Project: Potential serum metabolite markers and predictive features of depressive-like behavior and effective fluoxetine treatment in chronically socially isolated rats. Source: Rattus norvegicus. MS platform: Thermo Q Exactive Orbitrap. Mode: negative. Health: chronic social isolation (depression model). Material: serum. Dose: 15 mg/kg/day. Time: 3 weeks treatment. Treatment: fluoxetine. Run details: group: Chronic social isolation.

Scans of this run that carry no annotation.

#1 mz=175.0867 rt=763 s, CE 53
mass = [74.0249, 87.0568, 131.0839, 132.0877];
RelativeIntensity = [39, 23, 348, 999];

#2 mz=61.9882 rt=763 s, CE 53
mass = [61.0013, 61.9883];
RelativeIntensity = [6, 999];

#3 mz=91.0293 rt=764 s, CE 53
mass = [91.0296];
RelativeIntensity = [999];

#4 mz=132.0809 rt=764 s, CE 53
mass = [55.9788, 71.9433, 77.0179, 88.0413];
RelativeIntensity = [412, 507, 483, 999];

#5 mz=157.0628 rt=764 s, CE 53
mass = [75.8840, 82.8660, 85.8706, 89.0249, 112.8771, 114.0572, 157.0628];
RelativeIntensity = [283, 277, 284, 999, 332, 495, 599];

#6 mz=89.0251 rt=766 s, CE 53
mass = [71.0139, 87.0094, 89.0251];
RelativeIntensity = [34, 21, 999];

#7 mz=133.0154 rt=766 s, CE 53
mass = [59.0137, 71.0140, 72.9931, 115.0051, 133.0152];
RelativeIntensity = [184, 992, 201, 999, 290];

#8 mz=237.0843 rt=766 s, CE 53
mass = [55.3276, 60.4847, 60.5208, 61.9883, 214.4535, 230.0722];
RelativeIntensity = [292, 305, 338, 999, 329, 382];

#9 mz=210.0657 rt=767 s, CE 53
mass = [52.0091, 78.9497, 80.8942, 131.0839];
RelativeIntensity = [544, 686, 627, 999];

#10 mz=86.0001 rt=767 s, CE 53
mass = [54.5672, 57.6482, 63.8430, 70.3745, 71.8285, 86.0002];
RelativeIntensity = [370, 354, 384, 357, 406, 999];

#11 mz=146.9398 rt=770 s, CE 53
mass = [54.0106, 59.2509, 61.9881, 66.4093, 102.9500, 134.2807];
RelativeIntensity = [462, 582, 999, 524, 618, 566];

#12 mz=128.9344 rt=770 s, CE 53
mass = [58.7147, 73.1333, 84.9436];
RelativeIntensity = [560, 558, 999];

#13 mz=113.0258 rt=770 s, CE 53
mass = [68.9959, 70.0858, 77.0360, 85.0300];
RelativeIntensity = [999, 212, 236, 429];

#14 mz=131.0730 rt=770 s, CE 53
mass = [75.8801, 75.9757, 83.0620, 85.0664, 85.0779, 113.0736, 123.0711];
RelativeIntensity = [374, 355, 999, 786, 597, 584, 354];

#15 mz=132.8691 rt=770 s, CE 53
mass = [71.0139, 81.1167, 108.0308, 132.8691];
RelativeIntensity = [216, 154, 142, 999];

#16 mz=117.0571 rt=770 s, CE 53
mass = [73.0295, 88.9287, 99.9267];
RelativeIntensity = [859, 604, 999];

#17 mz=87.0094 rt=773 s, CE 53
mass = [53.5796, 54.1763, 65.8804, 69.6627, 76.8953, 82.8481, 87.0094];
RelativeIntensity = [121, 134, 150, 142, 156, 153, 999];

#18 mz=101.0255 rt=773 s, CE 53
mass = [59.0137, 71.0139, 73.0296, 91.9763, 101.0255];
RelativeIntensity = [737, 423, 999, 581, 717];

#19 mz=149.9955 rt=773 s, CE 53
mass = [61.6973, 70.2420, 89.2916, 91.9745, 133.6572];
RelativeIntensity = [776, 793, 918, 999, 874];

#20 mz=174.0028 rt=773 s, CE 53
mass = [61.9882, 131.0839];
RelativeIntensity = [340, 999];

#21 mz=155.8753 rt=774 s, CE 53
mass = [57.9755, 91.9766, 113.0661, 155.8755];
RelativeIntensity = [999, 111, 129, 242];

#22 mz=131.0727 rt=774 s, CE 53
mass = [61.9878, 64.5321, 64.6298, 78.5458, 85.0666, 119.1767];
RelativeIntensity = [496, 540, 579, 603, 999, 637];

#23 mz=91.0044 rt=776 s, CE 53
mass = [54.4097, 57.8723, 76.5837];
RelativeIntensity = [856, 992, 999];

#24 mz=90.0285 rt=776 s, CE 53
mass = [52.8756, 74.0134, 84.0126, 90.0285];
RelativeIntensity = [38, 40, 49, 999];

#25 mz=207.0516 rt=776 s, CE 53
mass = [53.0461, 73.0296, 91.9766, 99.0209, 128.0015, 161.0469, 188.1458, 202.2191];
RelativeIntensity = [461, 999, 521, 500, 495, 928, 586, 495];

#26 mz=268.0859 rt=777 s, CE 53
mass = [89.0076, 167.0396, 261.1617, 268.0874];
RelativeIntensity = [999, 898, 448, 986];

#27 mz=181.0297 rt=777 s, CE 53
mass = [75.9273, 76.9971, 79.9577, 80.9657, 91.9727, 106.9824, 175.7861, 181.0297];
RelativeIntensity = [74, 76, 999, 143, 129, 144, 78, 650];

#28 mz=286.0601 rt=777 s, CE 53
mass = [67.0892, 79.9578, 91.9725, 124.0089, 191.0155, 221.9413];
RelativeIntensity = [126, 999, 143, 881, 161, 157];

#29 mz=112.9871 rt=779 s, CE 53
mass = [50.2069, 51.3500, 51.4881, 68.9960, 75.8904, 80.6253, 85.0300];
RelativeIntensity = [167, 167, 149, 999, 158, 178, 353];

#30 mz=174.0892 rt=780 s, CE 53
mass = [61.9882, 72.0441, 85.0890, 91.9738, 98.0791, 131.0839, 150.9294];
RelativeIntensity = [959, 53, 52, 104, 49, 999, 53];

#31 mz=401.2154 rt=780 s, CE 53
mass = [59.0805, 96.0096, 101.9319, 131.0837, 132.1694, 166.0893, 401.2153];
RelativeIntensity = [138, 140, 115, 532, 125, 188, 999];

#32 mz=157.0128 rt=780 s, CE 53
mass = [50.3921, 53.3085, 56.9267, 89.0252, 115.8243, 125.3073, 146.9837];
RelativeIntensity = [160, 189, 179, 999, 222, 200, 216];

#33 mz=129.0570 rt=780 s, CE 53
mass = [51.3202, 85.0660, 85.9444, 91.2446, 107.2828, 120.4386];
RelativeIntensity = [380, 999, 477, 515, 519, 450];

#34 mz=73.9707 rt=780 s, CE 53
mass = [54.3143, 68.6462, 69.3521, 73.9707];
RelativeIntensity = [756, 956, 839, 999];

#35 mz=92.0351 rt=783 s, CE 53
mass = [55.2786, 63.8120, 65.0423, 85.2077, 92.0353];
RelativeIntensity = [84, 89, 87, 102, 999];

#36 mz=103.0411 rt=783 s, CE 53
mass = [57.0343, 59.0137, 73.0297, 78.8865, 103.0412];
RelativeIntensity = [651, 999, 733, 232, 777];

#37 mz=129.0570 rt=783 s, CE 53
mass = [55.8843, 65.1178, 65.2696, 67.3008, 84.9438, 91.8128, 95.3531, 110.9477, 115.2808, 117.2010, 129.0573];
RelativeIntensity = [396, 504, 423, 410, 999, 437, 454, 497, 555, 524, 730];

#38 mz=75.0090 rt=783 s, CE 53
mass = [66.1875, 67.0346, 75.0090];
RelativeIntensity = [53, 62, 999];

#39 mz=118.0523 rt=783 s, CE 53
mass = [69.9054, 72.0093, 74.0250, 87.9882, 91.9751, 118.0524];
RelativeIntensity = [260, 786, 999, 275, 361, 418];

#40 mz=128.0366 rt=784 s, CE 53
mass = [67.6593, 70.0132, 70.3354, 97.4637, 115.4620, 128.0367];
RelativeIntensity = [276, 287, 250, 299, 329, 999];

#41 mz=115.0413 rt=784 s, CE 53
mass = [91.9723, 100.7574, 102.4860, 105.0309, 112.6229];
RelativeIntensity = [990, 829, 983, 999, 914];

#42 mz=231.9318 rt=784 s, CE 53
mass = [53.6696, 64.7615, 65.0730, 78.7781, 86.8563, 110.1227, 137.7224, 147.7928];
RelativeIntensity = [741, 876, 766, 767, 967, 936, 999, 998];

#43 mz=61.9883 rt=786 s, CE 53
mass = [61.9883];
RelativeIntensity = [999];

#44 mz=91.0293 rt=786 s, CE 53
mass = [53.3131, 56.4062, 56.8781, 67.7386, 82.5634, 85.9522, 91.0294];
RelativeIntensity = [255, 330, 268, 334, 310, 331, 999];

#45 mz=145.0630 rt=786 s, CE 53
mass = [66.0783, 104.9196, 113.9620, 127.0527];
RelativeIntensity = [666, 738, 872, 999];

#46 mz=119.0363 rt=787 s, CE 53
mass = [50.7637, 53.9530, 57.9466, 59.0136, 70.2451, 75.6303, 98.5806, 103.5088];
RelativeIntensity = [658, 799, 799, 864, 996, 904, 999, 861];

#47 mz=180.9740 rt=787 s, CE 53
mass = [51.8958, 87.8407, 98.7542, 101.7569, 118.1171, 132.2845, 137.6285];
RelativeIntensity = [679, 839, 863, 922, 999, 853, 805];

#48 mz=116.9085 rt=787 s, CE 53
mass = [71.0505, 99.9266];
RelativeIntensity = [410, 999];

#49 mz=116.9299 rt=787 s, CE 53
mass = [73.0297, 96.0102, 99.9271, 116.9304];
RelativeIntensity = [345, 346, 999, 768];

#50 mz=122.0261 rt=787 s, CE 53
mass = [70.0693, 89.8838, 94.0311, 122.0263];
RelativeIntensity = [400, 482, 999, 783];

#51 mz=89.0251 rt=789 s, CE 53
mass = [71.0140, 87.0094, 89.0251];
RelativeIntensity = [28, 15, 999];

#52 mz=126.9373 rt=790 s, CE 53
mass = [54.5408, 68.7048, 82.9469, 96.0277, 119.8975];
RelativeIntensity = [783, 857, 863, 999, 935];

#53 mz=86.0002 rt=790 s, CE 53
mass = [53.3083, 57.1320, 61.9987, 63.4032, 65.1998, 73.0219, 86.0002];
RelativeIntensity = [237, 225, 263, 245, 298, 292, 999];

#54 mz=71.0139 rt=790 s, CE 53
mass = [71.0139];
RelativeIntensity = [999];

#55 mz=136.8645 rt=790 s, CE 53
mass = [56.9954, 62.9481, 93.0354, 104.9964, 136.8642];
RelativeIntensity = [234, 248, 999, 301, 812];

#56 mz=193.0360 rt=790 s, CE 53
mass = [50.6747, 52.1091, 64.3660, 66.7204, 74.4012, 78.8046, 80.3727, 87.9546, 93.5574, 122.5683, 155.8376, 177.0780];
RelativeIntensity = [613, 757, 705, 732, 692, 758, 748, 701, 814, 849, 999, 901];

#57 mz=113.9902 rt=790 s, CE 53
mass = [51.9630, 79.4367, 95.8800, 108.4207];
RelativeIntensity = [820, 929, 937, 999];

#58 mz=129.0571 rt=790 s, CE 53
mass = [54.9643, 74.0248, 79.8816, 85.0665, 87.0572, 92.8592];
RelativeIntensity = [366, 567, 442, 999, 769, 467];

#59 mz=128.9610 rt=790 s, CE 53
mass = [60.2630, 66.7583, 84.3692, 84.9439, 91.9767];
RelativeIntensity = [707, 673, 670, 999, 625];

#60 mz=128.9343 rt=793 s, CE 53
mass = [50.6050, 51.3468, 51.4782, 52.8203, 53.2984, 73.0617, 74.3314, 84.6418, 84.9438, 86.1650, 112.3563, 113.6785];
RelativeIntensity = [449, 606, 539, 433, 451, 527, 526, 566, 999, 511, 610, 577];

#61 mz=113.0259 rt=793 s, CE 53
mass = [51.0573, 68.9955, 76.4826, 85.0302, 93.1816, 108.6480, 109.5143, 109.5766];
RelativeIntensity = [163, 999, 163, 550, 187, 185, 178, 190];

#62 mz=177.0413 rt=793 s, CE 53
mass = [84.6919, 98.5470];
RelativeIntensity = [999, 961];

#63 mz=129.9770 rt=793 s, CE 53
mass = [52.5357, 61.9882, 91.7162];
RelativeIntensity = [730, 999, 668];

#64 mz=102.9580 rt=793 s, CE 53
mass = [57.0344, 59.0138, 73.0296, 91.9736];
RelativeIntensity = [747, 999, 926, 613];

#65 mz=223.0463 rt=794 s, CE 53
mass = [54.5760, 63.4133, 63.5735, 67.7107, 68.5146, 99.5577];
RelativeIntensity = [883, 875, 804, 999, 835, 910];

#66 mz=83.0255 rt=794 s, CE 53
mass = [50.8643, 55.3970, 55.7229, 57.9229, 63.5225, 76.8200, 83.0255];
RelativeIntensity = [231, 233, 253, 278, 238, 274, 999];

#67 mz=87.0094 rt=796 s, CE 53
mass = [53.9021, 54.8049, 70.0447, 80.5005, 87.0094];
RelativeIntensity = [131, 166, 144, 177, 999];

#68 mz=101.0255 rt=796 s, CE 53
mass = [59.0137, 71.0138, 73.0296, 91.9754, 101.0257];
RelativeIntensity = [760, 451, 999, 545, 772];

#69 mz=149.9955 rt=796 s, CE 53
mass = [50.5514, 58.1800];
RelativeIntensity = [839, 999];

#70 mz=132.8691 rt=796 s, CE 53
mass = [50.8284, 70.2817, 74.3450, 78.6332, 84.5842, 106.2936, 132.8691];
RelativeIntensity = [64, 78, 73, 66, 75, 80, 999];

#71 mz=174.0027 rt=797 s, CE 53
mass = [61.9883, 66.0162, 81.9783, 131.0839];
RelativeIntensity = [999, 46, 43, 108];

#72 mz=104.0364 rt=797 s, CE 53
mass = [72.0093, 74.0250, 91.9751, 104.0369];
RelativeIntensity = [409, 999, 377, 582];

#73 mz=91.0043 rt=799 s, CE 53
mass = [63.7884, 78.1747, 78.5557];
RelativeIntensity = [910, 999, 854];

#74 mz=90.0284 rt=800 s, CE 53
mass = [62.9346, 68.7083, 90.0285];
RelativeIntensity = [34, 42, 999];
